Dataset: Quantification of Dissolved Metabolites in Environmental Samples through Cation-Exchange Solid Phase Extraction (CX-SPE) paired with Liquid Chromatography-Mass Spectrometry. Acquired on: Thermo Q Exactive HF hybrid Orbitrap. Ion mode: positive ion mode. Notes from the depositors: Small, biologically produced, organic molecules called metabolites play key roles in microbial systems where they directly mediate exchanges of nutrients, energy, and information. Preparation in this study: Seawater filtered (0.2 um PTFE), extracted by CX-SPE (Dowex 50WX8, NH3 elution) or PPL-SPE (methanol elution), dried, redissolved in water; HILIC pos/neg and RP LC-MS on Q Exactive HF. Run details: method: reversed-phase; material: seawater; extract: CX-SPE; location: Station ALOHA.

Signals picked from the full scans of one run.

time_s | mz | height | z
426 | 411.090 | 8.3e5 | 1
427 | 197.100 | 2.4e6 | 1
429 | 188.107 | 5.0e5 | 1
431 | 104.031 | 6.9e5 | -
432 | 196.170 | 7.0e6 | 1
433 | 215.053 | 3.7e6 | 1
433 | 241.086 | 5.7e5 | 1
434 | 158.154 | 1.5e6 | 1
434 | 209.060 | 1.2e6 | 1
435 | 439.122 | 1.0e6 | 1
435 | 215.107 | 7.3e5 | 1
435 | 421.111 | 6.6e5 | 1
435 | 456.148 | 6.4e5 | 1
436 | 102.536 | 2.3e6 | -
438 | 187.076 | 2.4e6 | 1
443 | 251.071 | 5.4e5 | 1
446 | 194.154 | 4.6e5 | 1
447 | 219.102 | 6.8e5 | 1
449 | 249.112 | 6.9e5 | 1
450 | 149.023 | 6.8e5 | 1
451 | 196.170 | 4.0e7 | 1
451 | 241.228 | 5.6e5 | 1
452 | 102.034 | 2.5e7 | -
452 | 94.046 | 8.0e5 | -
453 | 336.196 | 2.1e6 | 1
453 | 158.154 | 5.7e5 | 1
453 | 177.091 | 2.0e6 | 1
453 | 219.102 | 7.1e5 | 1
456 | 253.086 | 7.0e5 | 1
457 | 123.049 | 1.1e6 | -
458 | 122.547 | 9.9e6 | -
458 | 139.018 | 9.8e6 | -
458 | 180.045 | 1.4e6 | -
458 | 246.243 | 4.7e5 | -
459 | 111.021 | 4.7e5 | -
459 | 198.185 | 1.5e6 | 1
460 | 164.067 | 7.1e5 | -
462 | 189.060 | 1.5e6 | -
462 | 188.563 | 5.0e6 | -
462 | 278.027 | 3.9e6 | -
463 | 176.554 | 1.1e6 | -
463 | 196.550 | 5.4e5 | 2
463 | 253.576 | 2.5e6 | 2
463 | 262.582 | 1.3e6 | 2
463 | 197.067 | 9.3e5 | 2
463 | 370.067 | 6.1e5 | 1
463 | 231.116 | 1.7e6 | 1
463 | 352.129 | 1.5e6 | 2
463 | 215.087 | 1.0e6 | -
463 | 454.132 | 9.0e5 | 2
464 | 214.089 | 3.1e8 | 1
464 | 118.065 | 5.8e7 | 1
464 | 446.146 | 2.4e7 | 2
464 | 360.118 | 1.7e7 | 2
464 | 158.027 | 1.5e7 | 1
464 | 552.687 | 1.4e7 | 2
464 | 339.604 | 9.3e6 | 2
464 | 141.000 | 9.2e6 | 1
464 | 95.050 | 6.4e6 | 1
464 | 339.069 | 4.5e6 | 1
464 | 282.076 | 3.8e6 | 2
464 | 447.143 | 3.4e6 | 2
464 | 266.101 | 2.2e6 | 2
464 | 361.116 | 2.1e6 | 2
464 | 438.157 | 2.1e6 | 2
464 | 511.125 | 1.9e6 | 1
464 | 368.104 | 1.7e6 | 2
464 | 380.095 | 1.7e6 | 1
464 | 659.228 | 1.7e6 | 2
464 | 294.603 | 1.2e6 | 2
464 | 340.602 | 1.2e6 | 2
464 | 236.072 | 9.6e5 | 1
464 | 542.123 | 9.0e5 | 1
464 | 293.999 | 7.1e5 | 1
464 | 427.172 | 7.0e5 | 1
464 | 276.086 | 6.4e5 | 2
464 | 277.098 | 6.0e5 | 1
464 | 714.178 | 5.4e5 | 1
464 | 544.698 | 5.0e5 | 2
464 | 552.151 | 4.7e5 | 1
464 | 274.090 | 2.8e7 | 2
464 | 275.088 | 2.5e6 | 2
464 | 215.090 | 2.3e6 | -
464 | 199.054 | 5.8e5 | -
464 | 439.155 | 4.8e5 | 2
464 | 362.114 | 4.8e5 | 2
464 | 449.154 | 4.6e5 | 2
464 | 196.048 | 3.8e6 | 2
465 | 167.549 | 1.8e6 | -
465 | 180.073 | 2.0e6 | -
465 | 440.153 | 1.0e6 | 1
465 | 405.116 | 5.4e5 | 1
465 | 188.062 | 3.0e7 | 1
465 | 208.575 | 7.0e6 | 2
465 | 319.054 | 3.1e6 | -
467 | 177.091 | 7.6e5 | 1
470 | 225.094 | 1.6e6 | 1
471 | 219.138 | 2.4e6 | 1
471 | 276.015 | 1.2e6 | 1
474 | 255.159 | 5.0e5 | 1
475 | 283.097 | 8.1e5 | 1
476 | 193.564 | 9.8e5 | 2
478 | 206.154 | 5.7e6 | 1
478 | 226.180 | 1.8e6 | 1
478 | 244.191 | 1.6e6 | 1
479 | 247.166 | 6.6e5 | 1
479 | 269.147 | 6.5e5 | -
481 | 223.097 | 6.5e5 | 1
481 | 149.023 | 2.2e6 | 1
481 | 177.055 | 8.8e5 | 1
483 | 188.564 | 5.3e5 | -
484 | 190.541 | 4.9e5 | 2
486 | 188.564 | 5.1e5 | -
489 | 233.117 | 1.1e6 | 1
489 | 123.041 | 9.9e5 | -
490 | 182.136 | 6.8e5 | -
491 | 188.564 | 4.7e5 | -
494 | 225.196 | 7.0e6 | -
494 | 239.107 | 7.1e5 | 1
496 | 226.200 | 9.8e5 | -
499 | 255.102 | 9.1e5 | 1
499 | 237.091 | 8.3e5 | 1
504 | 239.110 | 6.1e6 | 1
504 | 200.572 | 1.7e6 | 2
504 | 284.168 | 1.5e6 | 1
504 | 256.137 | 1.2e6 | 1
505 | 188.563 | 4.7e5 | -
507 | 228.196 | 2.2e6 | -
508 | 251.107 | 1.3e6 | 1
508 | 269.117 | 7.9e5 | 1
508 | 223.112 | 5.1e5 | 1
509 | 211.076 | 5.7e5 | 1
513 | 276.015 | 2.1e6 | 1
514 | 237.091 | 7.3e5 | 1
514 | 255.102 | 5.5e5 | 1
521 | 233.154 | 6.1e6 | 1
523 | 208.568 | 4.6e6 | 2
523 | 277.084 | 1.4e6 | 1
523 | 300.160 | 1.2e6 | 1
523 | 237.091 | 2.6e7 | 1
523 | 255.102 | 2.0e7 | 1
523 | 97.992 | 5.3e6 | -
523 | 188.055 | 8.2e5 | 2
523 | 375.102 | 6.6e5 | 1
523 | 380.081 | 5.1e5 | 1
524 | 286.180 | 8.1e5 | 1
526 | 333.264 | 5.9e5 | 1
526 | 247.133 | 1.4e6 | 1
526 | 235.076 | 6.1e6 | 1
526 | 207.560 | 1.2e6 | 2
526 | 195.102 | 1.0e6 | 1
527 | 253.086 | 4.0e6 | 1
528 | 269.154 | 8.5e6 | 1
528 | 314.212 | 3.0e6 | 1
528 | 291.136 | 4.7e5 | 1
530 | 274.274 | 8.8e5 | -
535 | 269.118 | 6.5e5 | 1
538 | 314.185 | 9.0e5 | -
540 | 219.117 | 5.0e5 | 1
541 | 237.128 | 8.7e6 | 1
541 | 265.123 | 5.3e6 | 1
541 | 283.133 | 4.4e6 | 1
541 | 202.070 | 2.1e6 | 2
541 | 328.191 | 1.0e6 | 1
541 | 305.115 | 8.0e5 | 1
541 | 222.584 | 4.6e5 | 2
541 | 228.105 | 3.0e6 | 1
544 | 274.274 | 1.0e7 | 1
544 | 173.030 | 4.9e5 | -
545 | 230.248 | 7.8e5 | 1
547 | 263.107 | 4.6e5 | 1
547 | 382.057 | 1.7e6 | 1
547 | 281.118 | 6.8e5 | 1
555 | 290.269 | 1.1e6 | 1
562 | 139.018 | 1.1e7 | -
564 | 188.564 | 4.7e5 | -
566 | 283.133 | 7.6e6 | 1
566 | 265.123 | 5.4e6 | 1
566 | 237.128 | 2.0e6 | 1
566 | 222.584 | 9.6e5 | 2
566 | 328.191 | 9.3e5 | 1
566 | 241.174 | 8.5e5 | 1
566 | 305.115 | 7.3e5 | 1
566 | 202.070 | 4.6e5 | 2
566 | 382.057 | 5.1e5 | -
567 | 167.013 | 1.1e7 | -
575 | 460.270 | 2.3e6 | 1
575 | 432.239 | 1.6e6 | 1
575 | 415.212 | 1.5e6 | 1
577 | 283.133 | 2.2e6 | 1
577 | 265.123 | 1.2e6 | 1
577 | 251.164 | 6.2e5 | 1
579 | 94.046 | 9.7e5 | -
581 | 102.536 | 2.6e6 | -
584 | 283.133 | 1.4e6 | 1
584 | 265.123 | 8.6e5 | 1
585 | 149.060 | 5.8e5 | 1
586 | 352.306 | 7.8e5 | 1
587 | 317.211 | 1.4e6 | 1
588 | 164.067 | 8.7e5 | -
